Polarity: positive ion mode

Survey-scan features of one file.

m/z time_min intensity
558.167 11.15 6.1e1
335.252 11.15 3.8e1
1009.504 11.15 5.0e1
461.194 11.15 1.8e1
111.520 11.17 2.7e1
559.176 11.18 3.6e1
302.975 11.18 1.2e1
982.531 11.19 5.4e1
158.002 11.19 2.2e1
186.958 11.20 2.8e1
112.521 11.20 1.4e1
111.987 11.20 1.4e1
955.566 11.23 5.4e1
392.183 11.23 3.4e1
128.951 11.23 3.3e1
500.265 11.23 3.1e1
410.194 11.23 2.4e1
531.206 11.23 1.8e1
532.197 11.23 1.5e1
241.881 11.23 1.2e1
338.283 11.24 4.8e1
534.206 11.24 2.9e1
997.613 11.25 4.7e1
263.238 11.25 1.5e1
104.108 11.25 1.1e1
184.988 11.26 2.5e1
526.262 11.26 1.4e1
141.961 11.26 4.6e1
139.988 11.26 3.6e1
140.997 11.26 1.4e1
412.210 11.27 6.4e1
288.627 11.27 3.7e1
1039.672 11.27 2.5e1
278.622 11.27 2.4e1
617.235 11.27 1.2e1
548.291 11.28 3.3e1
620.261 11.28 2.5e1
184.077 11.28 2.3e1
289.632 11.28 2.0e1
117.960 11.28 1.2e1
240.099 11.29 4.9e1
112.518 11.29 1.9e1
637.198 11.30 5.8e1
601.258 11.30 4.7e1
522.962 11.30 1.6e1
350.304 11.30 1.5e1
453.239 11.31 2.8e1
632.189 11.32 6.6e1
638.183 11.32 2.6e1
1151.513 11.33 1.6e1
139.985 11.34 3.2e1
1051.611 11.34 2.4e1
573.241 11.36 1.4e1
543.274 11.37 4.3e1
243.214 11.37 4.0e1
701.358 11.37 3.7e1
544.269 11.37 3.5e1
182.976 11.37 1.8e1
286.117 11.37 1.7e1
571.256 11.37 3.1e1
553.278 11.37 2.7e1
355.278 11.38 4.8e1
568.230 11.38 4.6e1
262.231 11.38 2.5e1
499.314 11.38 1.7e1
482.320 11.39 5.5e1
489.162 11.39 1.3e1
229.147 11.39 1.3e1
186.964 11.40 3.0e1
732.304 11.40 2.1e1
515.311 11.40 1.8e1
697.419 11.42 1.1e1
143.962 11.43 2.7e1
184.984 11.43 2.5e1
115.967 11.43 2.4e1
355.289 11.44 1.7e1
130.964 11.44 1.7e1
113.965 11.45 3.8e1
488.244 11.46 7.0e1
505.250 11.46 6.2e1
471.153 11.46 3.7e1
410.192 11.46 3.1e1
561.181 11.47 4.1e1
334.245 11.48 4.1e1
473.159 11.48 2.4e1
128.952 11.48 2.1e1
506.262 11.48 2.1e1
1065.411 11.48 1.4e1
489.250 11.48 7.1e1
141.957 11.48 3.0e1
577.213 11.48 2.6e1
469.121 11.48 2.0e1
955.572 11.49 5.7e1
529.244 11.49 5.7e1
558.165 11.49 3.2e1
1012.517 11.49 2.6e1
532.213 11.49 2.0e1
1036.442 11.49 1.6e1
267.608 11.49 1.1e1
560.177 11.50 3.8e1
